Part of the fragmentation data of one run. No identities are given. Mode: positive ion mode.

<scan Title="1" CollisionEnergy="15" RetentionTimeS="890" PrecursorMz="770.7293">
<Mz>770.7271 129.1008 350.6581 129.1059 156.0053 761.1973 767.8885 765.4141 120.0829 240.1324 106.8950 292.2233 124.8311 187.9004 766.3996 745.6343 110.0704 764.9008 653.9152 218.8253 767.7237 394.9583</Mz>
<intensity>1000 427 402 187 184 183 177 160 156 155 143 139 134 134 134 133 132 129 128 125 125 123</intensity>
</scan>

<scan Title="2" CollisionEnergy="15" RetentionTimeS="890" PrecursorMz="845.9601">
<Mz>803.0619 839.9979 838.2347 844.4218 845.9554 129.1017 803.5599 803.1798 821.5950 110.0720 129.1054 803.3182 829.8590 843.4065 842.6370 604.3473 815.0093 842.8301 802.1618 844.2746 803.0466 835.4413</Mz>
<intensity>1000 901 694 640 570 561 531 479 462 455 382 380 376 376 332 316 307 307 297 282 279 279</intensity>
</scan>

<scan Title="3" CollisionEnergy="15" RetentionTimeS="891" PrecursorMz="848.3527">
<Mz>807.9329 129.1026 840.8530 736.8210 797.7175 827.0840 790.3792 817.4326 828.8817 818.4799 640.1714 843.5973 831.1841 842.1575 742.5594 812.3714 846.7679 110.0711 842.9184 842.8867 169.0980 765.9088</Mz>
<intensity>1000 995 872 762 719 702 625 617 613 592 575 566 540 540 536 536 528 498 489 464 441 439</intensity>
</scan>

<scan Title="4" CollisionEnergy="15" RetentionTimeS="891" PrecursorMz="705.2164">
<Mz>129.1024 642.8572 258.0206 299.8268 477.3086 642.7645 101.0713 687.2529 697.9489 702.5817 665.8792 621.7471 668.9126 666.3523 187.1462 604.3787 523.7085 524.8473 682.4158 191.0829 223.1586 682.3418</Mz>
<intensity>1000 892 688 624 624 580 556 556 509 507 473 468 439 424 419 398 390 390 387 380 380 371</intensity>
</scan>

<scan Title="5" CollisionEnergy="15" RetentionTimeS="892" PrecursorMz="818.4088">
<Mz>110.0718 129.1032 655.1519 120.0813 811.3993 129.0989 454.2499 740.2056 753.6437 252.1342 813.2467 803.2065 785.4423 811.4203 159.1302 781.4265 805.0658 560.5474 728.6443 814.3862 699.8965 807.5835</Mz>
<intensity>1000 776 760 672 655 653 607 607 598 587 581 568 546 531 520 496 489 476 476 470 464 454</intensity>
</scan>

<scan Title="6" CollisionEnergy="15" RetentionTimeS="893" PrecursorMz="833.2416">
<Mz>355.0666 281.0505 356.0659 828.3220 833.2524 282.0488 829.4594 716.3315 221.0821 221.0882 449.2722 783.2906 120.9376 829.7845 830.4299 218.8261 306.1190 792.3544 793.6223 802.3103 159.8202 798.7537</Mz>
<intensity>1000 740 433 416 408 403 321 315 287 269 263 260 256 252 247 244 223 214 210 210 206 206</intensity>
</scan>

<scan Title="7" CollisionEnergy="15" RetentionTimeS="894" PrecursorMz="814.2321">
<Mz>805.7448 806.4026 129.1036 810.6174 110.0710 765.0831 764.9382 735.5229 803.0580 753.6629 610.0579 783.5067 136.0744 763.2747 721.0305 136.0618 794.9447 751.4864 767.7316 240.1385 666.3512 796.7825</Mz>
<intensity>1000 974 786 629 618 618 598 554 550 542 514 474 469 462 450 446 446 434 434 426 383 375</intensity>
</scan>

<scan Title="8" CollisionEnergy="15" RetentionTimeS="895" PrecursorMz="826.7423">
<Mz>129.1031 788.9910 794.8563 807.1849 821.0315 797.3824 120.0834 815.4314 826.7365 774.3868 764.5223 817.2964 120.0794 811.2465 126.0572 110.0706 694.7542 235.1245 788.7905 822.0235 799.4033 759.4904</Mz>
<intensity>1000 725 694 667 636 567 533 485 463 461 451 451 438 431 427 415 410 383 379 379 376 373</intensity>
</scan>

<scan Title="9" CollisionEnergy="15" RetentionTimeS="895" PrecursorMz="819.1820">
<Mz>129.1030 795.8094 783.4160 806.5033 240.1324 738.0051 786.6827 814.5007 787.0394 816.8903 817.5284 746.6450 817.4409 130.0510 763.1967 762.2499 798.5391 814.3907 136.0743 789.1994 748.7667 730.6953</Mz>
<intensity>1000 935 920 815 755 690 655 633 630 620 610 605 605 585 570 560 545 545 544 540 525 515</intensity>
</scan>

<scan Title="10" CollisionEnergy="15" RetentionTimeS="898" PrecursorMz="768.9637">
<Mz>714.0612 129.1033 699.9893 733.0021 177.1242 728.8075 141.9956 716.3925 721.3625 142.0914 689.5497 120.0806 493.1430 108.0816 273.7553 530.8412 247.0211 728.0089 136.0797 223.8726 674.0820 704.3136</Mz>
<intensity>1000 896 631 500 465 454 442 421 415 408 406 377 377 369 321 310 294 292 290 290 288 285</intensity>
</scan>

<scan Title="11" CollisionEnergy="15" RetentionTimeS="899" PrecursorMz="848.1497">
<Mz>129.1012 797.2775 120.0819 735.4445 840.4177 846.1902 833.6635 828.1924 653.8685 845.2326 696.0040 835.2518 803.1509 839.2042 456.4793 780.9005 841.7645 803.9376 806.1949 136.0754 525.1972 699.3356</Mz>
<intensity>1000 616 604 489 486 455 413 401 351 350 345 331 322 322 313 311 305 291 288 282 282 277</intensity>
</scan>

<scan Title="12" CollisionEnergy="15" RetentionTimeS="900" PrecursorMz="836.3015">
<Mz>830.6597 824.6243 813.7084 120.0810 831.0314 283.0458 771.9100 817.2785 129.1004 812.3314 767.3723 591.9269 110.0707 357.0681 787.5309 828.1885 766.3628 811.8737 764.8036 827.1554 765.7164 828.4100</Mz>
<intensity>1000 854 837 816 809 763 722 609 604 582 532 500 495 483 464 459 454 450 427 409 386 377</intensity>
</scan>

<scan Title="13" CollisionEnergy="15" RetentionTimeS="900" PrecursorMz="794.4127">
<Mz>794.4102 649.2049 789.1454 670.8574 775.5747 120.0810 167.0836 629.9291 762.5386 442.7855 129.1043 688.8210 489.5716 642.5665 759.8673 768.8685 644.3378 671.7329 748.7220 706.3779 741.8650 768.1300</Mz>
<intensity>1000 847 847 640 635 602 599 552 540 490 474 468 451 451 451 446 440 440 440 423 421 412</intensity>
</scan>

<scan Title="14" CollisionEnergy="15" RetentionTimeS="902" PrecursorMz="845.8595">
<Mz>253.9449 120.0798 834.0303 233.9126 837.6285 844.1587 839.4119 832.5808 167.0825 814.1705 828.3591 803.2972 834.8515 342.9622 424.8685 153.0013 802.9673 803.1877 592.0194 823.2876 822.6619 778.3876</Mz>
<intensity>1000 808 728 708 679 621 607 593 547 541 541 530 508 503 500 481 474 470 456 456 450 445</intensity>
</scan>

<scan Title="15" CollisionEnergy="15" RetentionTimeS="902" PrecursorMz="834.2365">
<Mz>355.0692 281.0499 356.0692 221.0830 147.0642 120.0813 207.0315 282.0492 806.9112 825.1842 805.1880 266.9975 357.0729 268.9924 357.0629 803.6736 799.5726 821.2314 829.2593 207.0364 686.3090 827.3882</Mz>
<intensity>1000 928 859 458 363 346 292 274 258 251 244 242 240 229 222 221 215 204 188 183 178 176</intensity>
</scan>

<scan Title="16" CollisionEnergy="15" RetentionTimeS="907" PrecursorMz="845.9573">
<Mz>805.8351 129.1030 805.4040 120.0818 650.3640 824.8688 776.0704 827.8502 797.2761 827.8193 112.0749 773.5217 821.8586 691.3673 800.6759 814.6841 845.9496 767.1513 812.4063 104.0549 751.0876 778.5670</Mz>
<intensity>1000 928 885 847 643 591 544 536 512 512 488 476 472 413 393 377 369 365 357 352 349 349</intensity>
</scan>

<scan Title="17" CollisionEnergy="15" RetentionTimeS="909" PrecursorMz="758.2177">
<Mz>281.0507 341.0174 221.0838 282.0504 147.0659 207.0319 355.0688 326.9660 342.0177 415.0364 429.0875 283.0491 266.9994 503.1043 324.9875 504.1054 343.0131 416.0370 505.1078 299.0608 149.0450 430.0928</Mz>
<intensity>1000 525 299 288 253 231 225 191 187 173 129 129 122 102 69 69 65 62 61 57 50 47</intensity>
</scan>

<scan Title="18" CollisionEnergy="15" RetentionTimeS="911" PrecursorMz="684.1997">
<Mz>341.0169 207.0318 221.0848 355.0692 429.0893 281.0517 266.9993 430.0864 324.9857 342.0148 342.0207 343.0148 400.9850 147.0643 431.0863 147.0688 401.9836 356.0688 100.8524 325.9872 222.0857 684.2040</Mz>
<intensity>1000 498 412 409 375 340 313 217 190 188 187 168 164 162 133 115 95 90 86 84 67 64</intensity>
</scan>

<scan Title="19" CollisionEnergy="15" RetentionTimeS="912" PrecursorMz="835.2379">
<Mz>356.0698 281.0505 357.0649 355.0684 221.0839 282.0520 283.0515 266.9993 341.0159 147.0663 268.9955 267.9982 223.0837 358.0675 835.2313 222.0865 817.0847 835.2458 283.0409 284.0463 328.9615 207.0296</Mz>
<intensity>1000 944 852 725 578 518 507 446 351 330 276 250 234 201 198 179 174 165 160 158 153 152</intensity>
</scan>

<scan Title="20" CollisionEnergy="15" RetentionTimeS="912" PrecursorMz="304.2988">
<Mz>212.2383 304.2976 272.1635 250.9668 248.9890 218.1543 233.1289 213.2399 228.1387 144.1010 124.0539 262.1812 213.2341 203.1186 259.1199</Mz>
<intensity>1000 683 96 86 75 70 68 55 52 51 48 48 47 45 45</intensity>
</scan>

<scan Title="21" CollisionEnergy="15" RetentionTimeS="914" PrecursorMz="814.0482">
<Mz>644.3481 129.1021 201.1241 764.9972 764.6494 586.2111 792.0594 801.0274 738.9019 803.7892 120.0799 765.2409 105.9508 686.1678 199.1079 624.3428 530.5671 732.4590 517.8862 765.8192 457.4980 626.8536</Mz>
<intensity>1000 635 381 358 351 346 319 316 281 277 272 272 267 253 251 249 246 242 240 235 228 214</intensity>
</scan>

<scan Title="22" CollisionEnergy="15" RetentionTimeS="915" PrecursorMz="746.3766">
<Mz>129.1019 644.3488 686.3689 686.5859 711.9378 721.0646 641.2275 736.8564 136.0771 584.3560 449.1037 686.7604 630.1089 686.3480 226.1154 566.5274 687.5895 659.4703 155.0828 630.6074 537.9911 686.1656</Mz>
<intensity>1000 700 495 443 377 323 320 305 279 271 269 254 251 251 250 243 243 228 226 225 220 213</intensity>
</scan>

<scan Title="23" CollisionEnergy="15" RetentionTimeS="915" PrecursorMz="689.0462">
<Mz>129.1012 343.0173 624.5576 683.8898 650.8264 686.7805 226.1152 624.1522 649.7230 571.9797 672.6370 651.7190 673.5423 681.8679 593.8483 686.7692 680.0865 514.8173 478.2546 168.1035 665.3530 668.0121</Mz>
<intensity>1000 917 614 589 553 520 494 472 442 421 421 406 375 370 355 352 345 340 335 330 330 320</intensity>
</scan>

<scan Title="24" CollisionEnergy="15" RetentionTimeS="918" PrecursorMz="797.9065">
<Mz>660.0542 650.0656 765.0332 511.2701 631.0685 656.3382 757.0118 199.0703 770.6169 208.0570 570.8077 793.7036 606.9863 776.0625 772.6464 466.2025 599.2885 621.5201 527.3289 712.8463 775.9042 771.6254</Mz>
<intensity>1000 902 794 768 669 598 562 536 536 491 482 482 473 473 464 447 447 447 438 438 438 434</intensity>
</scan>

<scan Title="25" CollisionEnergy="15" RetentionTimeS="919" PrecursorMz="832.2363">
<Mz>355.0687 281.0510 221.0841 266.9990 356.0695 341.0167 282.0517 147.0661 357.0671 207.0318 832.2352 326.9641 415.0346 400.9843 342.0183 429.0860 283.0473 356.0781 222.0874 343.0141 327.9650</Mz>
<intensity>1000 699 428 301 290 276 190 185 161 150 125 105 101 87 78 73 71 66 51 48 41</intensity>
</scan>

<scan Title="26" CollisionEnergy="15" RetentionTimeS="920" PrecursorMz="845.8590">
<Mz>843.2318 267.1746 751.4186 697.5220 802.9216 824.4133 827.4316 842.1342 712.4217 602.8409 687.3824 761.8248 816.1177 802.8831 839.8595 691.5655 813.1939 807.9550 654.3799 640.6605 678.0280 839.6919</Mz>
<intensity>1000 856 839 771 771 686 652 602 576 568 568 568 568 525 525 517 508 500 492 458 458 449</intensity>
</scan>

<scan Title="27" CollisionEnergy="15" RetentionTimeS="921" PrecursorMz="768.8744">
<Mz>698.7197 717.6655 768.8798 751.1076 504.7556 708.1494 757.6641 281.0520 504.7899 655.2922 565.2806 739.7284 744.6590 591.9982 464.2896 680.8287 732.9590 706.3670 724.6206 603.6470 424.2826 533.9227</Mz>
<intensity>1000 931 788 687 617 591 583 557 548 548 539 530 530 504 496 487 478 477 443 435 426 426</intensity>
</scan>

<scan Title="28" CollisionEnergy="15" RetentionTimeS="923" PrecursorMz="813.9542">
<Mz>764.8035 806.0868 761.9489 657.5903 160.1937 703.7032 221.0817 120.0832 807.8712 720.9924 792.4798 761.1604 711.9008 808.4366 129.1020 604.2483 806.4033 267.0020 355.0739 719.7293 721.7972 804.3861</Mz>
<intensity>1000 800 759 745 642 642 639 627 607 586 559 552 517 497 466 448 448 435 435 421 421 414</intensity>
</scan>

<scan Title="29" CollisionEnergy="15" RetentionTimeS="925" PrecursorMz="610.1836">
<Mz>355.0689 266.9990 221.0842 540.1407 356.0716 357.0682 281.0486 326.9644 147.0660 339.0424 400.9808 265.0157 281.0567 282.0508 268.0004 269.0008 333.7409 268.9937 415.0366 356.0634 283.2607 147.0589</Mz>
<intensity>1000 711 558 433 250 248 234 176 173 148 143 127 119 111 110 100 92 80 79 75 73 72</intensity>
</scan>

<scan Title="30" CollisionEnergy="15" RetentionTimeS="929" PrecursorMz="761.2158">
<Mz>281.0496 283.0483 282.0521 147.0659 341.0170 207.0340 343.0114 221.0838 342.0174 328.9627 222.0834 343.0222 344.0132 266.9983 415.0329 355.0665 326.9668 429.0854 284.0486 506.1040 431.0896 417.0382</Mz>
<intensity>1000 553 519 403 251 216 213 200 193 182 144 139 134 128 127 124 124 123 115 110 108 105</intensity>
</scan>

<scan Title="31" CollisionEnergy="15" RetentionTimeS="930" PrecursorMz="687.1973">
<Mz>343.0128 341.0181 342.0137 344.0127 207.0296 223.0794 221.0824 281.0501 355.0642 208.0337 357.0655 431.0863 268.9945 343.0240 207.0362 222.0824 356.0711 266.9960 687.2014 345.0247 355.0728 345.0149</Mz>
<intensity>1000 701 538 471 433 373 371 366 343 307 289 262 254 250 243 239 224 220 210 203 202 178</intensity>
</scan>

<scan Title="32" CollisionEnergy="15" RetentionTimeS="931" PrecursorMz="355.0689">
<Mz>266.9994 250.9685 261.8950 214.8576 251.9637 326.9643 295.9192 311.3714 119.0886 268.9963 247.0104 341.2820 295.0514 206.9931 324.9881 332.9174 268.9785 284.0438 312.2094 268.0019 325.9857 341.0265</Mz>
<intensity>1000 518 276 173 171 168 160 151 136 116 104 103 97 94 90 89 84 78 74 73 71 70</intensity>
</scan>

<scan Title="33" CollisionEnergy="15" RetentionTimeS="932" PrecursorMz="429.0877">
<Mz>326.9612 341.0157 341.0249 324.9855 147.0671 314.8605 148.0694 343.0114 325.9876 311.2936 149.0461 344.0092 342.0186 207.0329 186.1160 158.0986 285.1122 355.2467 311.2818 402.3496 208.0320 149.0688</Mz>
<intensity>1000 944 892 813 733 670 538 462 400 389 341 250 225 221 200 175 167 167 165 162 161 158</intensity>
</scan>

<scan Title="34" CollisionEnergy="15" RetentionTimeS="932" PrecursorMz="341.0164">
<Mz>240.2319 324.9833 326.9602 158.8381 326.9693 241.2328 264.9800 296.2908 328.9608 327.9589 286.0139 327.9658 191.0010 341.0173 325.9840 243.1880 325.9948 260.2362 248.9870 238.9713 261.1696 294.9357</Mz>
<intensity>1000 324 242 223 141 122 93 93 90 88 75 65 61 59 56 56 54 50 47 45 45 44</intensity>
</scan>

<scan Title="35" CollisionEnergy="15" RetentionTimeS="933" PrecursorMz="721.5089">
<Mz>247.2043 708.0608 185.0958 495.4105 617.2946 709.3505 382.1507 393.1495 454.2836 585.7979 718.6973 450.3633 718.3976 286.2361 184.0721 309.3023 341.0157 397.2935 192.1478 421.2425 530.4530 568.0849</Mz>
<intensity>1000 862 777 777 607 607 593 593 593 579 579 551 551 537 523 509 509 509 494 466 466 452</intensity>
</scan>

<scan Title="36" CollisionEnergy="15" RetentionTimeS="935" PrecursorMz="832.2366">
<Mz>355.0687 281.0507 221.0839 356.0697 266.9987 341.0171 282.0508 147.0657 207.0326 357.0672 415.0346 400.9817 222.0858 429.0873 832.2423 342.0177 283.0508 149.0450 326.9695 326.9625 268.0007 343.0140</Mz>
<intensity>1000 771 514 316 288 252 211 208 201 172 121 110 109 100 89 68 67 63 58 55 51 44</intensity>
</scan>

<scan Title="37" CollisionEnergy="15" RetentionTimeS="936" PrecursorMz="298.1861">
<Mz>193.1083 281.0518 121.0751 178.0988 239.1107 265.0195 148.0876 166.0973 248.9891 161.0698 133.0786 194.0940 122.0832 250.9633 121.0997 282.0508 267.0000 249.9872 166.0914 179.0005 191.0033 192.9824</Mz>
<intensity>1000 395 373 357 334 296 293 271 257 199 164 129 111 109 84 81 80 78 73 73 63 62</intensity>
</scan>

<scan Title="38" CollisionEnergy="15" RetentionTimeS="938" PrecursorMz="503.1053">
<Mz>281.0502 147.0658 326.9659 400.9824 265.0172 282.0489 283.0479 384.9516 248.9879 221.0863 415.0347 283.0529 223.0820 402.9817 400.9706 149.0467 457.7563 415.0453 222.0885 207.0297 489.3007 405.3100</Mz>
<intensity>1000 534 410 329 249 247 189 174 167 151 122 110 98 98 90 89 69 67 64 57 57 55</intensity>
</scan>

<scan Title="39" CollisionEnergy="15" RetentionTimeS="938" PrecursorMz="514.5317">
<Mz>514.5338 422.4709 240.2699 240.2636 423.4731 268.2981 129.1036 270.2380 241.2680 457.7737 423.4814 399.4837 293.0689 477.3524 109.0692 226.2528 381.0505 313.2917 392.7632 401.2722 241.7736 460.8416</Mz>
<intensity>1000 612 216 145 130 59 56 54 53 53 49 44 39 35 34 32 32 31 29 29 28 27</intensity>
</scan>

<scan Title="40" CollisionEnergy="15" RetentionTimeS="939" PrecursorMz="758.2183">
<Mz>281.0503 341.0175 221.0844 282.0510 147.0660 207.0319 326.9655 355.0694 415.0368 283.0484 429.0878 266.9976 343.0152 758.2131 265.0181 342.0143 503.0995 149.0448 342.0223 431.0874 327.9639 430.0894</Mz>
<intensity>1000 405 267 243 231 187 182 161 154 128 122 118 107 70 54 54 51 50 48 45 42 42</intensity>
</scan>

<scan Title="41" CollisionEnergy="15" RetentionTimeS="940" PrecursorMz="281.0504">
<Mz>248.9894 250.9677 265.0193 281.0510 202.0507 250.9854 130.0933 205.0135 190.9982 248.9839 201.0470 205.0197 222.9358 266.0179 249.9899 266.9963 127.8467 178.9649 179.0009 268.9764 191.0723 192.9821</Mz>
<intensity>1000 995 797 669 483 349 341 321 302 280 274 271 263 249 244 234 231 219 202 182 164 153</intensity>
</scan>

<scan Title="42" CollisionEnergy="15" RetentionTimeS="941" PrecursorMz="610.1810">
<Mz>355.0674 266.9984 221.0845 281.0483 400.9819 356.0680 138.9572 267.9994 357.0662 281.0556 356.0749 147.0632 207.0309 282.0509 222.0854 268.9924 147.0698 326.9615 283.2593 326.9688 385.9567 149.0442</Mz>
<intensity>1000 926 594 411 378 250 229 201 199 189 147 125 118 117 105 96 90 89 84 83 71 68</intensity>
</scan>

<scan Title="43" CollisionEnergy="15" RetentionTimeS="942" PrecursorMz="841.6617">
<Mz>841.6612 272.2661 161.8490 735.3860 571.4713 656.6761 781.0343 426.3347 169.0978 267.0005 572.7061 526.2682 775.2006 227.1281 573.4915 587.4865 534.6948 706.5963 679.3160 790.8879 816.2949 720.4180</Mz>
<intensity>1000 435 144 100 94 90 85 75 72 72 64 62 62 57 57 56 54 54 52 52 52 51</intensity>
</scan>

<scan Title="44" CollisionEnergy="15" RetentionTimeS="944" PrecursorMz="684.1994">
<Mz>341.0169 429.0878 147.0660 342.0159 355.0675 207.0307 221.0822 343.0157 281.0500 266.9978 207.0357 430.0876 400.9852 221.0889 431.0833 684.1981 282.0498 324.9908 222.0845 149.0439 401.9810 223.0798</Mz>
<intensity>1000 387 298 298 282 273 246 232 230 214 185 143 134 128 108 107 89 82 77 77 70 66</intensity>
</scan>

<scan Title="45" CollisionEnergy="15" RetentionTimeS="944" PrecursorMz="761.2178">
<Mz>281.0508 283.0481 343.0140 282.0525 341.0168 147.0661 221.0851 207.0298 417.0341 222.0815 344.0183 357.0645 284.0502 282.0444 208.0322 326.9631 328.9640 149.0635 355.0703 268.9948 505.1009 342.0215</Mz>
<intensity>1000 712 505 383 331 318 284 226 179 156 151 146 144 137 135 127 119 116 98 97 95 95</intensity>
</scan>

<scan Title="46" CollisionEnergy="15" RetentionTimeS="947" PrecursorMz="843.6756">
<Mz>843.6824 575.5026 547.4682 549.4822 573.4962 601.5204 573.4823 313.2735 576.5126 816.6383 662.3582 549.4930 525.3295 603.5298 221.0929 275.2255 718.3984 355.0729 207.0322 352.9066 704.8920 754.6230</Mz>
<intensity>1000 152 145 120 85 66 65 43 42 42 41 38 38 37 34 34 31 30 29 29 28 28</intensity>
</scan>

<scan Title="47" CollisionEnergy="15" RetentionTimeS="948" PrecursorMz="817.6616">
<Mz>817.6658 549.4860 337.2127 547.4680 109.0136 161.1669 158.8546 135.8455 521.4608 243.9101 456.5119 548.4691 547.4782 344.0499 523.4781 535.4656 121.1012 575.4993 344.2976 738.5235 311.2597 748.4879</Mz>
<intensity>1000 929 702 391 379 285 268 210 190 186 182 180 160 147 143 127 123 121 114 113 112 107</intensity>
</scan>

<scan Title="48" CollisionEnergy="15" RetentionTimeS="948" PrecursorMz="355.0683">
<Mz>266.9994 250.9673 324.9873 326.9674 268.9936 268.0009 266.9891 251.9657 222.9347 252.9631 267.9934 223.9361 341.0138 298.8968 285.0087 325.9918 252.9474 341.0216 314.9300 251.9777 308.9479 340.1922</Mz>
<intensity>1000 753 303 199 197 194 154 153 138 122 113 92 75 70 64 60 56 53 51 46 46 46</intensity>
</scan>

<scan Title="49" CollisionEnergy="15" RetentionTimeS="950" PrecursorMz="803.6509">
<Mz>803.6478 535.4755 547.4724 639.0712 533.4518 507.4401 561.4767 326.9695 485.7905 237.2246 359.2247 228.2085 752.4544 789.3551 549.4845 647.2671 535.4612 787.2638 780.3220 547.4607 526.8621 581.1990</Mz>
<intensity>1000 251 90 81 80 77 73 63 60 57 56 52 52 51 49 48 47 46 44 43 43 43</intensity>
</scan>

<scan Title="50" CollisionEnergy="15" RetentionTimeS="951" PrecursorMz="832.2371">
<Mz>355.0685 281.0510 221.0841 266.9985 356.0690 341.0170 147.0657 326.9651 207.0320 282.0536 222.0854 429.0872 357.0621 357.0703 832.2291 400.9825 503.1075 282.0450 283.0461 342.0142 415.0369 563.5029</Mz>
<intensity>1000 743 506 375 335 264 190 188 185 142 107 107 103 99 96 88 79 67 67 66 56 54</intensity>
</scan>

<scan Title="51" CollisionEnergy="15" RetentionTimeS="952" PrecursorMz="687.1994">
<Mz>341.0173 343.0166 342.0175 343.0084 355.0686 431.0844 217.2113 283.0470 221.0855 344.0119 207.0338 223.0819 430.0855 209.0291 357.0669 326.9846 266.9971 344.0203 222.0869 343.0261 356.0715 429.0913</Mz>
<intensity>1000 965 854 539 538 536 482 475 472 443 404 389 388 350 330 282 281 245 245 208 193 192</intensity>
</scan>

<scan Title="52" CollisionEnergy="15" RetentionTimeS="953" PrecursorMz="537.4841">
<Mz>156.1460 537.4803 281.0489 147.0667 282.0568 148.0683 283.0420 326.9641 208.0287 281.0562 265.0223 207.0367 208.0346 207.0308 299.3099 282.2760 424.7324 238.1011 326.9805 221.0886 282.0473 283.2843</Mz>
<intensity>1000 854 747 418 358 340 244 222 196 189 162 152 128 128 118 111 104 102 96 95 93 89</intensity>
</scan>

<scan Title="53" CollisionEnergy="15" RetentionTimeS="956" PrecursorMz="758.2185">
<Mz>281.0507 341.0177 282.0515 147.0665 221.0838 207.0329 326.9660 429.0884 355.0697 415.0359 266.9983 283.0494 342.0169 503.1058 758.2177 324.9861 430.0865 504.1078 416.0361 566.1880 343.0169 149.0446</Mz>
<intensity>1000 448 271 260 252 195 176 163 158 149 144 129 128 94 92 68 62 61 56 50 48 47</intensity>
</scan>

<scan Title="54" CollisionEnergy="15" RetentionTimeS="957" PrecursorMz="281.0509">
<Mz>248.9895 250.9675 266.9976 281.0526 207.0336 176.9848 266.0249 202.0520 178.9672 205.0185 191.0002 265.0234 123.9375 247.2075 222.9398 249.9884 192.9786 179.0033 201.0461 203.0025 191.0072 240.2267</Mz>
<intensity>1000 578 467 440 302 250 239 231 229 228 211 208 190 180 161 155 148 144 125 108 102 99</intensity>
</scan>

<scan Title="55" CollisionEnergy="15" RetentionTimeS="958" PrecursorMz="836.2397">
<Mz>357.0658 563.4992 565.5178 356.0721 281.0504 283.0471 355.0660 537.4913 564.4996 221.0847 549.4833 563.5090 577.5179 282.0522 269.8763 537.4787 566.5209 222.0838 326.9651 591.5372 147.0658 551.4896</Mz>
<intensity>1000 734 692 620 515 458 444 424 423 415 396 391 353 317 313 294 252 244 242 242 226 224</intensity>
</scan>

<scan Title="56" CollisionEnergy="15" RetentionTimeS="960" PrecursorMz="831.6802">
<Mz>355.0692 281.0507 221.0845 266.9993 341.0174 356.0698 831.6804 147.0656 207.0322 357.0657 326.9662 282.0502 415.0363 289.2588 342.0176 400.9845 429.0896 222.0851 283.0485 267.9970 148.0670</Mz>
<intensity>1000 751 475 344 328 315 209 186 151 130 129 128 102 93 82 78 74 62 60 55 43</intensity>
</scan>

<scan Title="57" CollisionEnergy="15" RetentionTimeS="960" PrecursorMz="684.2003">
<Mz>341.0176 429.0868 221.0837 207.0326 355.0683 266.9987 342.0173 281.0501 147.0660 343.0134 430.0891 324.9866 400.9851 356.0711 431.0856 684.1985 325.9841 222.0881 149.0450 357.0659 282.0512 401.9845</Mz>
<intensity>1000 448 371 365 294 284 255 196 187 168 156 135 119 110 101 89 71 71 61 61 52 48</intensity>
</scan>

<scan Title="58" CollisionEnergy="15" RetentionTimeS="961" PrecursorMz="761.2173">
<Mz>281.0501 282.0519 283.0469 147.0660 221.0851 207.0339 342.0169 343.0154 284.0497 355.0676 328.9591 344.0122 431.0894 223.0827 327.9657 417.0367 266.9976 356.0716 341.0126 761.2144 222.0834 505.1026</Mz>
<intensity>1000 718 618 520 398 314 295 289 222 221 202 199 190 185 170 151 145 139 138 132 128 122</intensity>
</scan>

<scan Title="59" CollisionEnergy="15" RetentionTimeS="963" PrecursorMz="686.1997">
<Mz>341.0179 343.0159 342.0172 207.0330 147.0659 266.9987 281.0508 431.0850 221.0843 430.0903 686.2011 343.0083 282.0499 355.0659 429.0905 209.0300 429.0826 532.5747 342.0262 418.0640 223.0788 268.0015</Mz>
<intensity>1000 692 680 551 514 461 430 412 393 370 244 211 204 200 194 193 183 172 160 160 160 153</intensity>
</scan>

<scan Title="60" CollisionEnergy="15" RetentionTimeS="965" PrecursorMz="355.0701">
<Mz>250.9683 266.9997 267.0064 324.9866 268.9919 251.9726 266.9925 326.9702 341.0158 180.9658 267.9999 326.9586 325.9870 269.0021 178.9615 339.1823 340.1909 222.9380 267.9926 222.9327 314.9305 266.2894</Mz>
<intensity>1000 606 296 248 169 140 139 130 119 105 98 90 85 84 82 78 78 72 63 62 56 47</intensity>
</scan>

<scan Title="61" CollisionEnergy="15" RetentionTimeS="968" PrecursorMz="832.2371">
<Mz>355.0691 281.0512 221.0845 356.0703 266.9983 147.0657 341.0182 207.0309 282.0511 326.9669 415.0364 832.2354 357.0640 283.0483 429.0878 400.9836 342.0164 416.0345 267.9994 357.0734 503.1036 222.0805</Mz>
<intensity>1000 733 529 414 355 252 240 216 195 139 131 130 103 102 98 83 76 75 67 61 49 48</intensity>
</scan>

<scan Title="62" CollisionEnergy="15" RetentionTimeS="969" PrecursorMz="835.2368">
<Mz>357.0687 281.0507 221.0842 356.0707 355.0704 565.5172 266.9986 147.0657 283.0519 358.0665 222.0849 835.2296 341.0165 268.9972 282.0482 537.4840 282.0549 268.0009 343.0123 326.9655 563.4924 207.0309</Mz>
<intensity>1000 868 832 812 806 631 471 448 385 365 362 309 279 253 247 243 227 221 201 193 178 164</intensity>
</scan>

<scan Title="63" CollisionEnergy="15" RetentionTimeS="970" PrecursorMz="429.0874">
<Mz>147.0645 341.0160 324.9868 342.0163 149.0452 360.6809 326.9617 131.0511 191.0025 149.0633 311.2965 115.0551 326.9689 325.9866 207.0332 342.0065 396.3134 145.0993 207.0283 155.0867 326.9851 343.0206</Mz>
<intensity>1000 714 367 333 167 167 122 121 117 114 107 107 106 100 94 86 84 82 79 75 75 71</intensity>
</scan>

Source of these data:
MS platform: Waters SYNAPT G2-S
